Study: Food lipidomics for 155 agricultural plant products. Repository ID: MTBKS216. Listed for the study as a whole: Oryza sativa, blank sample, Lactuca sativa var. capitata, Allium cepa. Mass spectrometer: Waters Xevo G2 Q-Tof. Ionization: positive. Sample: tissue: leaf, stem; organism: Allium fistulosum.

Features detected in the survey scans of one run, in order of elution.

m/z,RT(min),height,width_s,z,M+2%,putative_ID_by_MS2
784.658,5.43,1.7e4,7,1,16,
552.431,5.43,1.5e4,15,1,9,
598.553,5.43,1.3e4,7,-,-,
535.427,5.43,6.2e3,13,1,10,
875.532,5.43,4.2e3,9,1,-,
767.635,5.43,4.2e3,8,-,-,
565.501,5.43,3.0e3,7,-,-,
827.695,5.43,1.9e3,7,-,-,
572.538,5.46,2.5e5,9,1,9,
1144.073,5.46,2.9e4,5,1,-,
630.592,5.46,1.9e4,5,1,-,
1002.754,5.46,4.1e3,7,-,-,
790.666,5.49,8.0e3,9,1,-,
859.703,5.49,1.9e3,7,-,-,
800.615,5.51,1.5e4,8,1,-,PE 40:2; C45H86NO8P [M+H]+
1465.070,5.51,1.1e4,7,1,-,
872.580,5.51,3.2e3,10,-,-,
893.541,5.55,5.2e4,6,1,38,
638.571,5.55,1.5e4,8,1,-,C39H76NO5+
892.534,5.57,8.6e3,7,-,-,
664.581,5.59,4.8e3,6,1,-,
1534.162,5.59,2.3e3,4,1,-,
810.676,5.59,1.7e3,5,-,-,
640.622,5.60,1.9e4,8,1,11,
594.602,5.62,1.8e3,5,-,-,
828.669,5.63,5.9e3,5,1,-,
854.685,5.65,3.0e4,5,1,18,C53H92NO7+
652.622,5.65,6.1e3,4,-,-,
682.632,5.66,3.2e4,5,1,-,C42H83NO5 [M+H]+
1002.756,5.66,3.3e3,5,1,-,
995.777,5.66,2.9e3,7,1,-,
915.561,5.66,2.4e3,7,1,22,
978.751,5.68,8.8e3,7,1,20,
586.555,5.73,1.8e4,5,1,10,C39H72NO2+
816.646,5.73,5.4e3,10,1,-,
644.613,5.73,2.0e3,5,-,-,
872.716,5.74,1.1e4,5,1,12,C50H97NO10 [M+H]+
664.591,5.74,1.9e3,4,-,-,
1004.765,5.76,6.7e3,6,1,15,
843.673,5.76,5.0e3,3,-,-,
